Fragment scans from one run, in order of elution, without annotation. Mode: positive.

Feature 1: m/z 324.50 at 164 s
[321.900, 12] [301.136, 16] [270.956, 9] [243.027, 12] [242.012, 24] [234.978, 13] [227.043, 25] [226.044, 100] [225.173, 13] [224.873, 9] [223.065, 9] [222.879, 11] [215.015, 9] [210.936, 12] [204.058, 15] [203.052, 57] [197.929, 13] [196.868, 13] [191.039, 17] [182.082, 9] [180.894, 12] [164.918, 78] [154.968, 13] [142.936, 19] [138.904, 9] [135.001, 39] [96.920, 11] [80.946, 11]

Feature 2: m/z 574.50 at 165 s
[572.612, 50] [560.969, 57] [557.953, 57] [557.843, 42] [552.489, 49] [552.197, 63] [551.216, 82] [546.900, 49] [534.204, 48] [526.767, 38] [505.861, 41] [456.831, 51] [456.720, 39] [453.966, 45] [419.820, 37] [400.905, 54] [399.942, 78] [383.923, 41] [376.910, 85] [366.878, 40] [355.063, 57] [318.905, 37] [282.049, 40] [242.018, 61] [238.860, 58] [226.045, 100] [203.051, 39] [196.861, 38]

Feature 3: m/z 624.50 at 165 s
[615.149, 11] [614.176, 13] [613.189, 12] [612.189, 56] [611.186, 39] [610.181, 100] [575.826, 5] [570.743, 5] [518.799, 7] [496.014, 6] [452.828, 9] [400.980, 7] [383.953, 6] [371.115, 9] [369.125, 12] [358.063, 7] [357.066, 16] [356.068, 23] [355.066, 68] [350.926, 9] [326.972, 6] [295.108, 6] [281.051, 17] [267.002, 12] [226.044, 9] [221.082, 14] [207.030, 5] [147.066, 9]

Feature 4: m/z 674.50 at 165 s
[662.667, 24] [659.794, 21] [659.746, 21] [650.697, 50] [639.741, 19] [633.761, 23] [632.717, 21] [624.629, 23] [599.797, 27] [586.723, 22] [480.791, 40] [473.852, 32] [470.810, 20] [462.953, 32] [443.898, 19] [431.081, 64] [430.077, 46] [429.093, 100] [396.881, 28] [355.072, 33] [342.022, 34] [341.022, 75] [340.798, 21] [238.859, 23] [226.043, 56] [219.021, 23] [203.052, 33] [112.893, 37]

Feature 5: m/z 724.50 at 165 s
[719.577, 50] [718.797, 90] [717.828, 40] [715.726, 50] [714.834, 40] [712.691, 100] [709.596, 50] [708.765, 79] [706.124, 40] [702.893, 80] [688.622, 78] [685.746, 88] [684.744, 78] [683.836, 59] [681.780, 49] [673.846, 48] [668.689, 87] [594.865, 69] [592.590, 73] [588.603, 72] [586.753, 55] [568.730, 54] [560.812, 62] [534.942, 52] [358.776, 53] [226.047, 59] [219.028, 50] [112.895, 42]

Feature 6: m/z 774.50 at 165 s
[766.759, 24] [764.707, 28] [764.212, 44] [763.700, 40] [762.633, 20] [761.240, 28] [760.226, 68] [760.185, 22] [759.223, 54] [758.211, 100] [751.679, 18] [721.832, 18] [640.498, 22] [610.552, 18] [604.583, 18] [578.732, 42] [560.613, 31] [548.605, 44] [505.881, 19] [463.330, 19] [430.693, 35] [425.939, 22] [401.922, 20] [341.005, 21] [281.043, 31] [256.820, 18] [242.022, 33] [112.893, 36]

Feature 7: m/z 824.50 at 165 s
[822.766, 51] [820.447, 51] [818.373, 67] [814.402, 42] [811.878, 34] [810.668, 38] [806.535, 33] [805.658, 33] [803.718, 50] [802.921, 63] [802.434, 100] [784.635, 74] [782.627, 33] [774.810, 33] [774.619, 33] [709.656, 31] [706.526, 43] [702.672, 47] [698.736, 78] [696.473, 31] [642.784, 60] [636.534, 45] [598.718, 43] [575.493, 39] [551.493, 48] [538.816, 55] [355.073, 45] [112.896, 32]

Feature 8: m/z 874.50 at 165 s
[872.390, 41] [870.620, 93] [865.745, 41] [864.754, 92] [863.627, 41] [862.516, 51] [858.401, 62] [857.496, 41] [855.694, 41] [854.794, 71] [854.236, 61] [853.788, 92] [853.692, 81] [852.782, 82] [851.692, 51] [850.806, 51] [825.746, 100] [820.690, 70] [814.721, 50] [764.604, 44] [746.692, 96] [728.636, 85] [680.490, 64] [580.536, 67] [579.538, 55] [578.508, 42] [242.018, 44] [226.042, 42]

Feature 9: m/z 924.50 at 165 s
[922.685, 15] [922.004, 100] [921.558, 20] [917.583, 20] [912.777, 15] [909.244, 45] [906.274, 20] [901.760, 35] [893.826, 20] [893.615, 20] [885.944, 15] [881.741, 38] [881.653, 15] [876.750, 20] [875.763, 20] [871.743, 15] [853.056, 15] [833.630, 19] [831.682, 19] [805.713, 14] [803.718, 14] [789.643, 24] [770.690, 37] [753.695, 23] [736.779, 18] [568.753, 16] [203.048, 14] [112.893, 22]

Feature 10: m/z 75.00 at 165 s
[72.080, 4] [70.064, 7] [69.045, 14] [65.038, 9] [61.039, 33] [60.044, 100] [59.053, 88] [58.065, 4] [56.050, 4] [55.054, 10] [53.040, 5] [53.003, 10]

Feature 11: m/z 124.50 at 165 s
[121.032, 9] [119.089, 6] [119.037, 10] [118.087, 83] [114.068, 8] [103.057, 5] [102.054, 7] [91.054, 19] [84.081, 27] [84.045, 21] [83.060, 9] [81.071, 6] [79.054, 5] [77.039, 10] [73.065, 6] [72.081, 11] [70.066, 14] [69.070, 5] [67.053, 5] [65.039, 16] [61.040, 8] [60.044, 9] [59.073, 24] [59.050, 7] [58.066, 100] [56.050, 12] [55.055, 8] [55.029, 6]

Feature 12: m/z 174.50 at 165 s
[169.037, 30] [166.060, 11] [165.056, 47] [163.115, 9] [162.114, 54] [160.099, 8] [157.098, 28] [152.011, 9] [149.024, 12] [147.045, 21] [141.042, 12] [137.079, 15] [136.077, 100] [130.086, 9] [123.045, 55] [119.050, 45] [118.088, 13] [116.070, 8] [107.050, 8] [103.040, 11] [95.051, 22] [91.055, 49] [85.029, 9] [84.081, 12] [80.948, 8] [77.039, 14] [70.066, 22] [59.060, 9]

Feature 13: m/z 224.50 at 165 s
[220.182, 47] [219.176, 38] [207.173, 23] [207.034, 17] [205.157, 100] [204.061, 47] [203.140, 19] [203.052, 93] [191.017, 26] [180.893, 20] [169.034, 33] [165.058, 19] [164.919, 31] [159.068, 19] [157.097, 21] [149.022, 50] [145.100, 28] [144.100, 54] [142.085, 16] [129.068, 23] [111.115, 20] [96.920, 18] [95.086, 22] [93.067, 17] [90.976, 25] [80.946, 31] [69.069, 18] [57.069, 20]

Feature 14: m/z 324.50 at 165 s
[313.281, 9] [306.855, 8] [303.256, 13] [301.141, 13] [280.096, 14] [270.966, 11] [242.022, 15] [234.983, 15] [226.047, 100] [222.879, 10] [218.919, 10] [212.992, 12] [207.022, 10] [204.064, 14] [203.054, 54] [197.927, 15] [196.870, 9] [191.038, 10] [180.896, 16] [166.920, 11] [164.921, 59] [161.122, 12] [154.967, 11] [150.978, 10] [142.940, 21] [135.003, 36] [98.985, 9] [80.946, 12]

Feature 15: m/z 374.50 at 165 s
[372.094, 20] [371.101, 59] [357.072, 18] [356.069, 40] [355.070, 100] [352.908, 6] [281.050, 16] [268.997, 24] [268.000, 25] [266.998, 86] [265.027, 10] [250.970, 13] [242.020, 11] [238.857, 6] [227.047, 5] [226.044, 40] [207.032, 8] [204.061, 11] [203.053, 24] [199.926, 10] [196.866, 8] [182.079, 10] [180.894, 15] [164.920, 18] [150.974, 6] [149.022, 28] [135.002, 10] [73.047, 25]

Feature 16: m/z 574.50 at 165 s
[564.538, 45] [559.833, 56] [559.552, 77] [552.236, 44] [542.726, 52] [527.848, 40] [518.822, 40] [516.817, 57] [464.871, 49] [456.708, 64] [446.691, 42] [400.897, 50] [399.931, 68] [392.890, 54] [352.878, 57] [338.799, 41] [322.829, 58] [308.870, 46] [306.854, 44] [254.831, 44] [242.021, 94] [226.047, 100] [224.876, 38] [213.000, 38] [207.022, 40] [203.056, 55] [180.897, 74] [135.008, 38]

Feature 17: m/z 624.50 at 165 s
[613.193, 27] [612.189, 71] [611.179, 64] [610.737, 20] [610.185, 100] [524.773, 12] [508.908, 16] [488.662, 17] [470.850, 9] [430.715, 9] [426.791, 10] [400.988, 9] [358.065, 12] [357.070, 17] [356.071, 44] [355.069, 65] [354.890, 12] [322.822, 15] [282.050, 9] [281.049, 23] [266.997, 18] [254.814, 9] [242.016, 15] [238.855, 10] [226.044, 24] [221.082, 26] [207.030, 11] [135.002, 8]

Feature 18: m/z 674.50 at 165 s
[656.690, 51] [650.775, 41] [646.797, 41] [611.855, 39] [580.908, 38] [566.990, 38] [545.145, 37] [543.869, 56] [524.628, 37] [509.797, 36] [500.680, 62] [498.830, 36] [483.895, 53] [444.672, 34] [442.759, 50] [431.095, 58] [430.088, 79] [429.100, 95] [368.850, 38] [367.979, 35] [355.057, 45] [341.019, 100] [312.777, 64] [242.018, 62] [226.044, 84] [219.026, 42] [207.022, 40] [96.920, 36]

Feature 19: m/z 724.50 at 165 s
[721.764, 93] [721.662, 70] [711.653, 69] [707.874, 46] [705.734, 46] [703.867, 58] [701.538, 46] [691.765, 46] [685.720, 68] [663.955, 45] [634.572, 44] [620.753, 54] [614.730, 43] [608.722, 43] [598.635, 85] [596.823, 42] [582.787, 42] [550.794, 81] [543.864, 46] [542.747, 40] [531.890, 40] [530.665, 100] [477.857, 47] [373.901, 42] [242.016, 78] [226.039, 63] [219.029, 58] [203.050, 53]

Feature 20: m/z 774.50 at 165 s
[768.676, 22] [765.668, 22] [762.250, 27] [760.222, 62] [759.763, 27] [759.215, 100] [758.223, 35] [755.650, 40] [752.718, 22] [752.552, 22] [726.676, 39] [704.669, 38] [664.511, 29] [645.828, 28] [622.535, 32] [620.552, 40] [599.607, 39] [579.554, 29] [564.584, 25] [523.457, 33] [505.108, 22] [493.375, 21] [467.378, 42] [430.080, 20] [242.018, 34] [226.045, 30] [219.033, 29] [112.892, 30]

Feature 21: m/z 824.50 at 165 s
[821.669, 48] [821.479, 36] [814.677, 36] [814.584, 48] [811.270, 36] [767.735, 46] [758.394, 81] [696.512, 44] [692.909, 44] [672.686, 44] [670.675, 43] [665.776, 43] [620.834, 31] [594.772, 31] [584.559, 30] [577.518, 30] [552.516, 60] [551.503, 39] [542.711, 29] [537.794, 29] [522.612, 67] [482.855, 37] [464.659, 36] [408.700, 64] [355.070, 44] [281.051, 35] [114.892, 36] [112.895, 100]

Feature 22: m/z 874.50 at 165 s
[866.776, 100] [858.609, 33] [852.780, 55] [839.671, 33] [826.424, 33] [818.878, 43] [818.563, 76] [802.729, 43] [798.386, 32] [706.619, 76] [703.780, 30] [687.694, 30] [684.485, 30] [664.508, 68] [660.590, 73] [652.874, 67] [625.851, 38] [607.576, 28] [603.885, 28] [592.508, 28] [579.539, 27] [577.540, 27] [551.494, 35] [532.654, 61] [272.775, 25] [257.986, 37] [226.048, 40] [112.893, 53]

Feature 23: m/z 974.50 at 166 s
[972.386, 38] [961.500, 25] [960.451, 38] [957.667, 50] [956.794, 88] [954.728, 38] [953.634, 25] [952.587, 62] [952.443, 100] [947.716, 37] [935.677, 74] [900.645, 85] [838.505, 47] [833.393, 47] [817.775, 35] [815.531, 35] [812.389, 35] [810.405, 58] [785.735, 86] [784.595, 45] [764.465, 45] [745.776, 44] [738.677, 33] [732.645, 44] [604.569, 50] [456.699, 35] [244.024, 25] [219.029, 42]

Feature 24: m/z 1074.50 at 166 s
[1070.720, 27] [1069.565, 27] [1066.634, 18] [1064.624, 36] [1064.043, 18] [1062.823, 73] [1062.432, 63] [1058.380, 100] [1057.475, 45] [1056.493, 81] [1052.150, 27] [1046.592, 18] [1041.828, 36] [1037.998, 27] [1024.443, 18] [1018.553, 27] [1014.640, 35] [1014.523, 62] [1004.356, 18] [979.683, 26] [976.477, 26] [960.558, 52] [828.419, 32] [825.742, 24] [817.763, 32] [675.717, 29] [242.032, 17] [112.895, 18]

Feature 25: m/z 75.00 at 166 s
[70.063, 4] [69.044, 18] [67.053, 5] [65.038, 8] [61.037, 37] [60.043, 72] [59.859, 6] [59.052, 100] [58.064, 8] [55.054, 6] [53.001, 12]

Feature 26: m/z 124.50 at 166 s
[121.029, 11] [119.085, 11] [119.037, 10] [118.085, 100] [114.066, 11] [110.035, 7] [109.069, 5] [93.059, 4] [91.052, 18] [85.053, 5] [84.079, 30] [84.042, 25] [80.946, 8] [79.054, 5] [77.038, 12] [73.063, 8] [72.079, 10] [71.055, 6] [70.064, 13] [69.068, 5] [67.052, 5] [65.036, 13] [61.037, 8] [60.043, 10] [59.071, 28] [58.064, 100] [56.048, 10] [55.052, 11]

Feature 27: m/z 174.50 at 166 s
[169.035, 37] [165.054, 56] [163.118, 8] [162.112, 66] [160.098, 8] [157.097, 30] [152.007, 10] [149.023, 11] [147.043, 25] [143.117, 9] [141.039, 13] [137.076, 17] [136.075, 100] [130.085, 11] [123.043, 49] [120.052, 7] [119.047, 56] [118.087, 7] [116.068, 9] [107.049, 10] [103.038, 10] [95.050, 20] [92.057, 7] [91.053, 54] [84.080, 9] [77.038, 16] [70.064, 30] [60.080, 7]

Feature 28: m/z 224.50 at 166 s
[220.183, 33] [219.173, 34] [217.192, 19] [217.117, 19] [206.161, 18] [205.160, 98] [205.069, 23] [204.062, 40] [203.147, 16] [203.052, 100] [201.169, 16] [191.017, 30] [182.082, 16] [177.131, 24] [177.056, 19] [169.035, 33] [165.058, 25] [164.920, 36] [159.065, 22] [149.022, 51] [145.101, 22] [144.101, 59] [142.088, 25] [129.072, 20] [127.118, 16] [111.114, 15] [80.947, 21] [69.069, 16]

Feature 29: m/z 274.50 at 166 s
[258.111, 10] [234.982, 5] [226.045, 25] [213.000, 7] [205.086, 10] [203.056, 6] [180.897, 5] [164.921, 10] [150.027, 11] [149.024, 100] [135.003, 8] [121.029, 4] [104.107, 4] [96.924, 4] [80.947, 7]

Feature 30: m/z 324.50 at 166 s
[306.854, 10] [301.141, 14] [270.962, 14] [242.919, 13] [242.018, 26] [234.984, 19] [232.891, 9] [227.049, 12] [226.046, 100] [222.884, 17] [216.920, 11] [212.999, 10] [210.933, 11] [207.032, 19] [204.060, 12] [203.053, 71] [199.172, 10] [197.930, 16] [196.868, 11] [194.963, 10] [180.896, 19] [164.921, 85] [159.028, 21] [150.975, 12] [142.939, 25] [135.002, 48] [96.921, 15] [80.948, 26]

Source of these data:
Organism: Homo sapiens
MS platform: TripleTOF 5600+
Study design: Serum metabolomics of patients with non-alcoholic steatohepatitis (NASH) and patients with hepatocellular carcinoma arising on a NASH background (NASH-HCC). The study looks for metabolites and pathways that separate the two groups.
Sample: clinical group: NASH with hepatocellular carcinoma; method: SWATH positive mode; material: serum
Title: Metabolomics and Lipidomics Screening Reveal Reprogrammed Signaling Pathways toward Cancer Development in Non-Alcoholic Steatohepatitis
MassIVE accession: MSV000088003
